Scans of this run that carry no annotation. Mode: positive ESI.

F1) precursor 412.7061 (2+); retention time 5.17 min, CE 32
#m/z|intensity
70.065|0.534
72.081|0.075
84.044|0.186
84.081|0.522
86.097|0.149
110.072|0.417
120.082|0.364
129.102|0.343
130.086|0.152
147.113|0.138
156.077|0.073
166.061|0.093
186.090|0.091
187.145|0.112
195.087|0.101
201.124|0.099
207.123|0.161
231.112|0.329
235.121|0.332
258.145|0.080
283.656|0.418
284.158|0.114
301.142|0.116
302.794|0.074
332.196|0.229
412.707|1.000
469.246|0.131
566.299|0.079

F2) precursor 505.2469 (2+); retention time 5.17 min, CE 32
#m/z|intensity
70.065|0.372
84.044|0.135
84.081|0.156
86.097|0.120
101.071|0.048
110.071|0.255
116.071|0.049
120.081|0.114
129.102|0.230
130.050|0.166
147.076|0.160
170.045|0.068
186.090|0.050
187.072|0.079
195.082|0.046
204.099|0.072
207.124|0.126
231.112|0.091
235.119|0.129
327.671|0.071
332.194|0.067
332.663|0.044
376.196|0.125
465.224|0.064
493.219|0.079
496.730|0.059
505.246|1.000
517.276|0.097

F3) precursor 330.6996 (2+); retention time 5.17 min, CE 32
#m/z|intensity
65.417|0.140
68.904|0.123
70.066|0.197
72.081|0.776
74.060|0.553
84.045|0.204
84.081|0.427
86.096|0.424
90.055|0.822
98.984|0.158
110.071|0.172
129.102|1.000
188.129|0.413
189.123|0.172
203.103|0.279
240.134|0.176
272.176|0.611
312.189|0.128
339.991|0.134
394.412|0.128
454.263|0.218
472.275|0.246
644.631|0.149

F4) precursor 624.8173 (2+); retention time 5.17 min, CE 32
#m/z|intensity
101.071|0.245
102.055|0.263
110.071|0.928
129.102|0.613
130.050|0.150
131.118|0.489
136.077|0.163
140.071|0.195
168.067|0.142
203.103|0.354
213.088|0.142
215.140|0.142
225.096|0.160
226.119|0.193
231.097|0.378
242.150|0.387
259.092|0.146
360.142|0.206
616.308|0.226
620.312|0.183
620.563|0.221
624.816|0.171
752.369|0.968
752.701|1.000
753.035|0.556
783.382|0.150
789.380|0.277
789.713|0.192

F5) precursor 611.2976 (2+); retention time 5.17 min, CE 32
#m/z|intensity
86.097|0.551
101.071|0.188
102.054|0.121
110.072|1.000
129.068|0.077
129.102|0.583
130.050|0.126
136.075|0.168
138.054|0.079
140.072|0.083
147.076|0.102
176.120|0.096
183.112|0.080
195.085|0.111
201.123|0.123
212.104|0.075
216.099|0.085
226.120|0.077
602.278|0.083
607.891|0.079
608.104|0.092
608.287|0.080
608.459|0.106
611.304|0.955
710.643|0.254
710.934|0.246
711.292|0.103
748.334|0.078

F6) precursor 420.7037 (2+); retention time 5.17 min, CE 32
#m/z|intensity
70.065|0.735
82.065|0.218
84.044|0.236
84.081|0.388
86.097|0.407
100.076|0.191
110.072|0.602
113.072|0.120
116.070|0.161
120.081|0.444
128.071|0.742
129.102|0.628
136.075|0.119
145.097|0.378
186.088|0.143
207.124|0.185
213.123|0.412
231.113|0.377
235.120|0.252
271.090|0.262
274.134|0.183
399.238|1.000
403.182|0.154
411.707|0.281
442.273|0.193
493.215|0.135
570.368|0.172
678.294|0.124

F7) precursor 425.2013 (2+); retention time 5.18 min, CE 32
#m/z|intensity
84.081|0.951
86.096|0.834
110.072|0.402
129.102|0.333
130.087|0.249
141.102|0.126
147.113|0.355
201.123|0.596
244.620|0.232
245.110|0.466
302.133|0.585
302.626|0.882
303.126|0.148
303.632|0.112
308.623|0.121
310.110|0.113
311.137|0.691
311.638|0.190
328.119|0.130
358.671|0.230
359.168|0.229
361.146|0.370
367.678|0.744
368.184|0.204
388.167|0.144
416.189|1.000
416.683|0.725
417.182|0.168

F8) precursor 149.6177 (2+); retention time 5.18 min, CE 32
#m/z|intensity
55.935|0.175
72.937|0.161
82.065|0.310
82.830|0.113
84.081|0.138
84.960|1.000
89.073|0.523
89.939|0.126
94.065|0.317
99.935|0.116
102.948|0.121
103.089|0.337
103.629|0.112
105.936|0.487
106.992|0.202
111.024|0.279
112.113|0.248
121.029|0.502

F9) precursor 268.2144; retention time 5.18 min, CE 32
#m/z|intensity
81.069|0.677
84.080|0.811
110.071|0.695
112.112|0.914
136.060|0.787
181.101|0.578
192.809|0.520
209.079|1.000
268.213|0.622

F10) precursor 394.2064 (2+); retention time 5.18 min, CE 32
#m/z|intensity
70.065|0.037
86.097|0.267
88.040|0.077
138.092|0.030
141.102|0.073
156.102|0.067
172.072|0.031
183.113|0.089
184.096|0.030
201.124|1.000
202.127|0.060
229.120|0.119
460.227|0.106
502.273|0.041
559.295|0.408
560.297|0.078

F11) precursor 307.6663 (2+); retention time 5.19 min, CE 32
#m/z|intensity
70.065|1.000
71.069|0.038
86.097|0.057
88.040|0.096
219.611|0.070
228.122|0.031
229.153|0.137
255.109|0.168
271.152|0.037
272.135|0.180
299.148|0.032
341.160|0.042
358.185|0.110
386.178|0.710
387.178|0.118

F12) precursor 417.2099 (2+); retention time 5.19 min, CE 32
#m/z|intensity
84.081|0.375
86.097|0.184
88.039|0.041
110.072|0.619
129.102|0.205
130.086|0.157
147.113|0.149
156.077|0.097
201.123|0.410
229.119|0.048
251.101|0.055
266.162|0.108
284.171|0.115
294.145|0.100
316.176|0.073
322.187|0.054
359.696|0.096
362.173|0.059
366.127|0.314
408.205|0.306
408.704|0.101
417.210|1.000
468.294|0.128
477.208|0.041
605.303|0.100
659.305|0.041
687.314|0.062
705.317|0.059

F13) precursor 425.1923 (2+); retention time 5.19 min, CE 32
#m/z|intensity
84.081|0.351
86.096|0.354
110.072|0.172
129.102|0.096
130.087|0.100
147.113|0.121
156.077|0.049
201.123|0.183
244.618|0.124
245.111|0.208
253.622|0.055
302.132|0.202
302.625|0.300
303.129|0.062
308.625|0.051
311.138|0.312
311.639|0.049
328.119|0.057
358.673|0.088
359.167|0.082
361.146|0.152
367.679|0.222
368.181|0.081
407.674|0.052
416.187|0.414
416.683|0.333
417.184|0.056
425.193|1.000

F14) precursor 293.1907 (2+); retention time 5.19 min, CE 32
#m/z|intensity
62.060|0.085
70.029|0.097
81.069|0.098
84.081|0.196
86.096|0.314
102.092|0.581
110.071|0.199
123.117|0.382
129.102|0.166
136.076|0.068
144.081|0.084
145.050|0.200
159.076|0.111
182.081|0.080
193.139|0.476
193.641|0.096
202.108|0.644
203.111|0.047
217.098|0.066
235.152|0.048
247.107|0.057
284.162|0.080
293.192|1.000
302.196|0.256
345.242|0.047
398.262|0.059
402.217|0.127
456.211|0.082

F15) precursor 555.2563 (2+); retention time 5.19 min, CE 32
#m/z|intensity
84.045|0.215
84.081|0.206
86.097|0.277
101.071|0.247
105.066|0.078
110.071|0.358
129.102|0.226
130.050|0.265
136.075|0.122
142.123|0.080
143.118|0.054
147.076|0.341
157.097|0.087
187.144|1.000
188.147|0.089
199.092|0.051
215.140|0.145
216.099|0.067
501.495|0.147
501.744|0.163
501.990|0.083
533.262|0.345
533.763|0.161
662.653|0.064
668.320|0.421
668.653|0.418
668.986|0.251
669.317|0.083

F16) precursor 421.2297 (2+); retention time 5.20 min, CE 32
#m/z|intensity
60.044|0.073
70.065|0.191
84.045|0.140
84.081|0.169
86.097|0.188
110.071|0.163
110.097|0.053
112.088|0.061
113.071|0.077
116.070|0.216
120.081|0.047
128.070|0.104
129.103|0.286
141.065|0.080
145.097|0.041
197.102|0.058
213.123|0.196
231.111|0.051
235.118|0.042
241.082|0.053
271.093|0.158
342.213|0.051
399.235|1.000
399.738|0.337
421.230|0.130
442.276|0.153
499.586|0.061
570.367|0.099

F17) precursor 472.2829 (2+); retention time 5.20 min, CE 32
#m/z|intensity
70.065|0.141
72.081|0.317
83.060|0.037
84.045|0.148
84.081|0.263
86.096|1.000
87.100|0.035
101.071|0.045
105.066|0.042
110.071|0.214
129.102|0.388
130.050|0.123
143.119|0.034
147.077|0.205
185.165|0.809
186.124|0.074
186.168|0.054
197.129|0.037
213.160|0.301
216.098|0.110
257.161|0.038
260.160|0.039
329.181|0.043
462.724|0.035
585.341|0.086
660.369|0.051
731.406|0.344
732.408|0.086

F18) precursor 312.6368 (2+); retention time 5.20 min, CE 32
#m/z|intensity
70.065|0.031
84.045|0.047
84.081|0.069
86.097|0.168
91.054|0.063
129.102|0.143
149.024|0.034
176.569|0.032
206.596|0.054
216.070|0.038
225.078|0.064
255.113|0.044
267.065|0.079
281.050|0.080
282.111|0.169
282.611|0.031
285.076|0.119
290.624|1.000
291.125|0.232
299.062|0.325
303.631|0.034
312.634|0.053
314.183|0.075
352.127|0.056
423.165|0.031

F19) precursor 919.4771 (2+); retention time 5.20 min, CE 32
#m/z|intensity
129.102|0.066
142.123|0.020
157.097|0.018
187.144|0.049
197.129|0.061
215.139|0.048
216.098|0.026
258.108|0.014
261.155|0.033
295.141|0.022
310.213|0.025
313.151|0.019
332.195|0.032
442.185|0.018
460.293|0.015
675.380|0.022
746.868|0.018
747.355|0.027
755.869|0.182
756.357|0.089
812.422|0.051
836.357|0.016
910.474|0.034
910.969|0.043
911.460|0.018
919.480|1.000
1510.721|0.051
1511.711|0.022

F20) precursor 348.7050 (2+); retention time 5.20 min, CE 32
#m/z|intensity
84.081|0.063
86.096|1.000
87.100|0.032
110.071|0.412
129.103|0.055
147.114|0.050
156.077|0.080
164.082|0.032
229.118|0.053
266.163|0.062
284.172|0.106
339.706|0.034
348.707|0.236
409.225|0.030
437.215|0.060
468.293|0.058
583.321|0.228
584.321|0.065

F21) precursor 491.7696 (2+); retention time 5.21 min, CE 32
#m/z|intensity
70.065|0.161
84.045|0.046
84.081|0.218
86.096|0.144
116.071|1.000
117.074|0.034
129.102|0.468
186.087|0.038
195.113|0.049
222.123|0.051
229.156|0.068
240.135|0.112
411.729|0.033
420.241|0.157
420.744|0.047
425.719|0.045
434.240|0.137
434.740|0.037
491.770|0.477
569.301|0.038
628.340|0.036
754.387|0.075
867.465|0.201
868.466|0.062

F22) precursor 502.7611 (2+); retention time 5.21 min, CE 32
#m/z|intensity
70.065|0.311
72.081|0.058
84.045|0.147
84.081|0.339
86.097|0.395
101.071|0.054
110.072|0.228
116.071|0.377
129.068|0.036
129.102|0.693
130.050|0.090
136.076|0.060
147.077|0.068
147.114|0.036
187.144|0.038
201.123|0.096
215.138|0.063
222.125|0.042
240.137|0.119
260.197|0.187
431.234|0.121
431.737|0.061
445.229|0.172
445.731|0.049
502.761|1.000
765.375|0.042
861.450|0.070
889.435|0.046

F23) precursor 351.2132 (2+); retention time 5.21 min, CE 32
#m/z|intensity
72.081|1.000
84.044|0.152
84.081|0.155
86.096|0.387
102.056|0.098
129.066|0.066
129.102|0.426
130.086|0.130
147.113|0.234
171.149|0.142
197.129|0.514
199.143|0.070
209.092|0.105
214.118|0.069
215.140|0.259
225.122|0.098
226.119|0.176
230.150|0.196
243.139|0.087
244.130|0.163
261.156|0.634
262.158|0.066
296.197|0.072
324.193|0.107
360.225|0.429
361.224|0.073
459.291|0.299
460.290|0.059

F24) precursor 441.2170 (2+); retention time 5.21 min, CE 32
#m/z|intensity
70.065|0.447
84.045|0.080
84.081|0.320
86.097|0.059
110.071|0.273
120.081|0.335
129.102|0.405
166.062|0.069
186.090|0.082
187.108|0.056
195.085|0.065
204.134|0.131
207.124|0.141
231.113|0.286
235.119|0.164
240.136|0.065
263.641|0.068
266.137|0.092
303.653|0.068
312.167|0.209
312.667|0.049
389.213|0.134
432.705|0.077
433.208|0.054
441.217|1.000
465.224|0.072
493.217|0.073
526.273|0.070

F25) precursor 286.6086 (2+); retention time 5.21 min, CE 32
#m/z|intensity
70.029|0.224
74.024|0.071
86.097|0.075
110.071|0.570
130.065|1.000
146.060|0.093
156.077|0.324
159.092|0.265
164.082|0.190
170.060|0.158
188.071|0.472
206.093|0.324
206.595|0.063
207.090|0.064
208.070|0.109
225.099|0.214
235.083|0.092
236.069|0.087
246.089|0.103
253.093|0.155
254.601|0.241
255.093|0.533
255.595|0.135
263.605|0.422
264.107|0.120
274.119|0.081
286.608|0.107
368.122|0.084

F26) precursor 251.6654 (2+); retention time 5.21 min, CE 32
#m/z|intensity
69.070|0.107
84.081|0.138
86.096|1.000
87.100|0.036
129.102|0.628
130.105|0.031
222.124|0.059
240.134|0.335
241.138|0.033
251.665|0.042
258.145|0.064
260.197|0.065
371.229|0.140
389.239|0.120

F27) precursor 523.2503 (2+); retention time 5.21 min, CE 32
#m/z|intensity
86.096|0.169
87.055|0.238
88.039|0.135
102.055|0.239
120.066|0.514
171.077|0.214
183.149|0.240
189.087|0.560
207.098|0.698
216.098|0.210
244.093|0.188
315.135|0.168
355.149|0.207
363.662|0.347
397.693|0.168
406.207|0.944
406.707|0.310
463.721|0.160
505.239|0.112
515.221|0.232
601.273|0.157
612.237|0.178
629.264|1.000
630.265|0.210
802.411|0.125
811.408|0.150
839.402|0.403
840.394|0.146

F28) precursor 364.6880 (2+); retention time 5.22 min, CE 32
#m/z|intensity
59.008|0.063
70.029|0.116
70.065|1.000
84.081|0.132
86.096|0.138
87.055|0.495
88.039|0.119
110.070|0.159
129.102|0.175
185.056|0.334
229.157|0.149
341.687|0.113
364.693|0.139
369.151|0.099
395.605|0.085
483.212|0.086
499.294|0.228
500.224|0.100
540.912|0.076
614.315|0.137

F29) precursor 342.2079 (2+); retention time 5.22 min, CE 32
#m/z|intensity
55.055|0.056
70.065|0.052
72.081|1.000
84.045|0.096
84.081|0.165
86.096|0.263
129.067|0.030
129.102|0.383
130.086|0.115
147.113|0.185
171.149|0.083
184.109|0.031
197.129|0.344
198.129|0.036
199.144|0.038
209.092|0.114
225.125|0.064
226.118|0.136
230.151|0.077
243.142|0.039
244.130|0.119
261.156|0.404
262.157|0.035
296.197|0.050
324.198|0.070
360.224|0.316
361.230|0.039
459.290|0.103

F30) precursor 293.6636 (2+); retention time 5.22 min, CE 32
#m/z|intensity
70.725|0.135
77.447|0.118
78.110|0.142
81.070|0.135
84.044|0.165
84.081|0.424
86.096|1.000
100.634|0.125
102.092|0.651
110.071|0.311
123.118|0.363
129.103|0.465
132.103|0.159
136.076|0.434
144.082|0.449
145.050|0.211
165.053|0.164
182.080|0.292
193.139|0.417
201.144|0.145
202.109|0.818
216.021|0.141
217.097|0.397
247.108|0.275
302.198|0.181
371.413|0.150
461.711|0.148

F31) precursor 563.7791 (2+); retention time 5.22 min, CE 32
#m/z|intensity
84.045|0.829
84.081|0.463
86.096|0.939
101.071|0.229
102.055|0.553
110.072|1.000
129.067|0.131
129.102|0.607
130.050|0.456
136.075|0.286
140.071|0.366
147.076|0.388
185.093|0.216
185.165|0.328
187.145|0.162
213.088|0.184
225.099|0.167
226.118|0.139
241.083|0.148
259.092|0.161
471.177|0.165
556.946|0.287
557.282|0.230
594.646|0.184
594.984|0.217
595.308|0.126
637.664|0.142
637.990|0.163

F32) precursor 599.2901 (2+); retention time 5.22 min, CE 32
#m/z|intensity
84.044|0.224
84.081|0.339
86.096|0.848
101.071|0.079
110.071|1.000
116.071|0.091
129.102|0.382
130.050|0.296
130.085|0.091
147.077|0.352
147.113|0.085
155.094|0.115
161.092|0.175
173.129|0.160
189.087|0.123
209.103|0.155
266.125|0.156
306.158|0.095
348.180|0.129
468.749|0.123
527.255|0.119
549.244|0.089
590.794|0.156
594.786|0.090
595.035|0.087
599.286|0.517
695.347|0.347
696.354|0.102

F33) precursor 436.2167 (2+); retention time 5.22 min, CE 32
#m/z|intensity
70.065|0.250
72.081|0.129
74.060|0.205
84.045|0.474
84.081|0.482
86.097|1.000
98.060|0.166
101.072|0.152
102.055|0.116
110.072|0.688
116.071|0.582
129.103|0.643
130.050|0.175
143.082|0.330
147.078|0.194
161.093|0.315
189.086|0.147
201.124|0.190
225.099|0.168
240.137|0.099
299.650|0.108
343.169|0.131
518.591|0.299
518.925|0.292
519.266|0.100
552.284|0.119
555.946|0.116
643.263|0.131

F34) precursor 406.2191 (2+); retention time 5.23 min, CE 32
#m/z|intensity
70.029|0.033
84.081|0.053
86.096|0.400
87.056|0.044
88.040|0.116
110.071|0.465
129.104|0.054
130.087|0.041
138.092|0.041
141.103|0.063
147.113|0.089
156.077|0.090
156.103|0.053
183.115|0.084
184.097|0.039
186.090|0.033
201.124|1.000
202.126|0.089
229.117|0.105
251.151|0.052
266.162|0.086
284.171|0.143
397.254|0.050
406.225|0.156
468.291|0.057
565.314|0.034
582.343|0.118
583.326|0.135

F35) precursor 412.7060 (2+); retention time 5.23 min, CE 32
#m/z|intensity
70.065|0.422
84.045|0.067
84.081|0.307
86.097|0.038
110.072|0.207
120.081|0.370
129.102|0.267
130.086|0.130
147.113|0.165
166.061|0.061
169.061|0.033
186.090|0.096
195.086|0.079
207.124|0.136
231.113|0.303
235.120|0.215
266.139|0.039
274.648|0.054
283.656|0.312
284.158|0.062
332.193|0.188
404.194|0.031
412.707|1.000
465.227|0.060
469.250|0.094
493.223|0.073
550.248|0.032
566.306|0.044

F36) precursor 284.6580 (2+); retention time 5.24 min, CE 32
#m/z|intensity
86.096|1.000
87.100|0.032
110.071|0.286
156.077|0.693
157.079|0.038
159.077|0.034
187.073|0.030
269.161|0.085
340.195|0.036
455.224|0.280
456.228|0.067

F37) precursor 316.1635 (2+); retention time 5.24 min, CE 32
#m/z|intensity
85.029|0.062
86.096|0.080
101.071|0.060
110.071|0.127
120.081|1.000
121.084|0.068
137.060|0.055
156.077|0.301
162.091|0.033
173.128|0.054
207.113|0.065
248.116|0.033
249.097|0.059
266.127|0.033
267.107|0.084
397.222|0.047
484.254|0.112

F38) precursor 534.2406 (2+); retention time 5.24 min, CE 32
#m/z|intensity
84.044|0.014
84.081|0.014
86.096|0.027
87.055|0.021
102.054|0.017
110.072|0.034
112.087|0.013
129.103|0.013
183.150|0.013
216.099|0.016
229.081|0.016
266.074|0.017
381.100|0.038
412.698|0.015
417.198|0.021
439.211|0.012
474.713|0.014
475.203|0.023
483.717|0.125
484.219|0.047
503.242|0.031
503.739|0.015
525.237|0.022
525.732|0.058
526.222|0.017
534.241|1.000
634.226|0.024
687.374|0.020

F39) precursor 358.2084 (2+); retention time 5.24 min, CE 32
#m/z|intensity
70.065|0.084
72.081|0.669
87.055|0.090
88.040|0.167
116.071|0.076
127.087|0.189
141.102|0.203
142.098|0.079
152.070|0.048
158.092|0.137
169.097|0.215
175.119|0.303
183.114|0.050
186.124|1.000
187.130|0.055
201.123|0.106
214.119|0.195
229.119|0.094
251.138|0.062
251.652|0.047
257.161|0.085
274.187|0.422
341.182|0.151
385.220|0.058
403.230|0.236
502.299|0.547
503.301|0.100
611.357|0.056

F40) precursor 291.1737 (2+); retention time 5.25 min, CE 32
#m/z|intensity
84.081|0.186
86.096|1.000
88.039|0.132
101.664|0.129
110.072|0.682
164.928|0.115
216.334|0.120
218.867|0.768
220.884|0.135
239.640|0.142
251.146|0.151
259.112|0.330
260.990|0.116
269.161|0.374
302.776|0.156
468.268|0.277

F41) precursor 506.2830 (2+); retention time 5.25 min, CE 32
#m/z|intensity
70.065|0.377
84.044|0.040
84.081|0.226
86.096|0.199
110.071|0.112
116.071|1.000
117.074|0.036
129.102|0.474
152.144|0.042
171.076|0.054
222.123|0.043
229.155|0.111
240.133|0.102
406.712|0.044
426.242|0.105
427.252|0.049
440.239|0.228
440.741|0.076
448.754|0.045
484.784|0.085
497.769|0.196
498.259|0.088
506.283|0.372
569.311|0.044
630.273|0.040
740.410|0.044
879.458|0.064
896.494|0.107

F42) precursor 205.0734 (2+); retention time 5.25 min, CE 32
#m/z|intensity
84.044|0.308
84.960|0.089
86.096|0.074
111.744|0.055
124.006|0.059
127.956|0.181
129.001|0.074
141.936|0.077
142.019|0.082
144.082|0.063
144.958|0.085
144.996|0.057
145.966|0.292
146.060|0.377
149.024|0.227
159.945|0.180
163.979|0.101
172.987|0.305
176.981|0.068
177.957|0.355
185.024|0.114
187.001|0.118
188.071|0.898
190.996|1.000
191.972|0.423
197.129|0.086
203.036|0.290
302.777|0.056

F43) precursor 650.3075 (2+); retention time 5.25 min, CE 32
#m/z|intensity
110.071|0.226
129.102|0.033
130.066|0.026
141.102|0.042
156.102|0.053
175.119|0.037
183.113|0.022
201.124|0.367
202.127|0.023
229.119|0.051
253.093|0.080
421.717|0.073
422.219|0.024
462.245|0.058
536.253|0.052
577.266|0.054
586.261|0.069
586.761|0.034
590.342|0.075
592.795|0.039
641.303|0.069
641.798|0.077
642.296|0.024
650.309|1.000
705.369|0.050
710.276|0.023
842.429|0.047
1071.500|0.022

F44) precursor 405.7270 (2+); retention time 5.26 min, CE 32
#m/z|intensity
84.082|0.058
86.097|0.356
87.055|0.063
88.039|0.126
110.071|0.484
129.103|0.050
130.086|0.036
141.103|0.079
147.113|0.078
156.077|0.071
156.103|0.061
158.093|0.038
183.114|0.077
186.089|0.040
201.123|1.000
202.126|0.053
229.118|0.134
251.150|0.062
266.161|0.102
284.173|0.162
343.161|0.034
348.214|0.088
397.239|0.062
405.727|0.510
436.232|0.033
468.294|0.070
565.319|0.052
582.339|0.207

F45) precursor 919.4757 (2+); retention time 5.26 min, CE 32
#m/z|intensity
129.102|0.070
142.123|0.018
187.143|0.055
197.130|0.057
215.139|0.051
216.097|0.032
258.108|0.017
261.155|0.038
295.141|0.023
310.212|0.029
313.153|0.019
332.192|0.032
442.192|0.018
460.289|0.019
675.376|0.030
747.352|0.026
755.872|0.155
756.363|0.110
756.846|0.034
812.422|0.059
836.354|0.018
910.457|0.045
910.953|0.055
911.454|0.028
919.466|1.000
1069.565|0.017
1510.687|0.059
1511.695|0.033

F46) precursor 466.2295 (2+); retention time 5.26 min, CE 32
#m/z|intensity
70.065|1.000
74.060|0.083
84.045|0.175
84.081|0.158
86.097|0.270
102.055|0.137
110.072|0.285
120.066|0.328
120.083|0.092
129.102|0.165
171.076|0.080
183.153|0.082
189.088|0.267
201.126|0.110
204.113|0.065
207.098|0.247
298.128|0.156
306.643|0.155
349.186|0.257
349.689|0.078
383.166|0.077
401.182|0.154
425.164|0.072
497.210|0.283
515.223|0.440
697.367|0.079
725.343|0.163

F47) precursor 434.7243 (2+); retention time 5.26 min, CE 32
#m/z|intensity
69.070|0.049
70.029|0.043
84.081|0.074
86.096|0.342
88.040|0.171
110.072|0.453
129.102|0.106
130.065|0.050
136.074|0.069
141.103|0.107
156.102|0.136
175.119|0.048
183.114|0.054
201.124|1.000
202.126|0.119
229.119|0.047
253.092|0.100
421.716|0.143
422.219|0.105
462.242|0.055
472.209|0.043
527.245|0.048
527.748|0.106
528.242|0.065
536.253|0.295
536.755|0.342
537.253|0.090
590.333|0.060

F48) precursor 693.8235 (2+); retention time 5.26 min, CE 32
#m/z|intensity
110.072|0.328
129.102|0.192
201.124|0.230
229.120|0.034
253.093|0.063
319.140|0.035
465.242|0.068
579.769|0.040
636.314|0.037
641.303|0.056
641.802|0.044
669.579|0.035
677.372|0.080
679.828|0.041
680.083|0.038
680.335|0.032
684.583|0.032
684.830|0.077
685.311|0.072
688.588|0.034
688.838|0.063
689.090|0.070
689.342|0.068
693.829|1.000
792.396|0.064
871.415|0.058
871.899|0.037
929.469|0.055

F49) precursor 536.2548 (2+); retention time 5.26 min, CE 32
#m/z|intensity
84.045|0.619
84.081|0.266
86.097|1.000
101.071|0.264
102.055|0.329
110.071|0.640
129.102|0.326
130.050|0.252
136.076|0.273
140.070|0.184
147.077|0.272
185.092|0.109
185.165|0.514
195.082|0.121
203.101|0.100
212.102|0.090
213.087|0.089
213.159|0.158
215.139|0.086
226.121|0.087
231.098|0.125
310.139|0.106
536.254|0.202
575.298|0.132
575.527|0.117
596.889|0.083
600.046|0.093
600.296|0.145

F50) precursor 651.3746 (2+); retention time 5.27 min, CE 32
#m/z|intensity
110.072|0.637
129.102|0.506
131.083|0.126
141.102|0.117
147.077|0.109
156.102|0.134
175.120|0.096
185.167|0.121
186.124|0.096
201.124|1.000
202.127|0.183
229.118|0.127
242.111|0.115
253.093|0.202
422.224|0.156
462.246|0.130
536.752|0.176
578.266|0.118
586.762|0.228
590.338|0.105
591.349|0.148
593.295|0.166
641.809|0.322
642.305|0.286
642.815|0.099
706.376|0.110
843.427|0.154
1072.483|0.102

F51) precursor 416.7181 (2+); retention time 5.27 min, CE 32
#m/z|intensity
68.773|0.067
70.066|0.224
84.044|0.121
84.081|0.517
86.098|0.351
86.108|0.076
87.704|0.075
88.039|0.105
110.072|0.516
129.102|0.371
130.087|0.155
147.113|0.216
183.150|0.179
201.123|0.303
216.107|0.096
302.815|0.091
343.664|0.084
407.711|0.308
408.209|0.148
416.720|1.000
521.280|0.095
686.313|0.108

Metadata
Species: Homo sapiens
MS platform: Thermo Q Exactive HF-X Orbitrap
Preparation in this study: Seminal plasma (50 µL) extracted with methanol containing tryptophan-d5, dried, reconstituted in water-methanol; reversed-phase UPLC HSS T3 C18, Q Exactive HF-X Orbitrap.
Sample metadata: clinical group: low semen quality; material: seminal plasma; birth outcome: Live birth; seminal quality: LSQ; chromatography: Reversed phase; Acquity UPLC HSS T3 C18 (100 x 2.1mm, 1.8um)
Study: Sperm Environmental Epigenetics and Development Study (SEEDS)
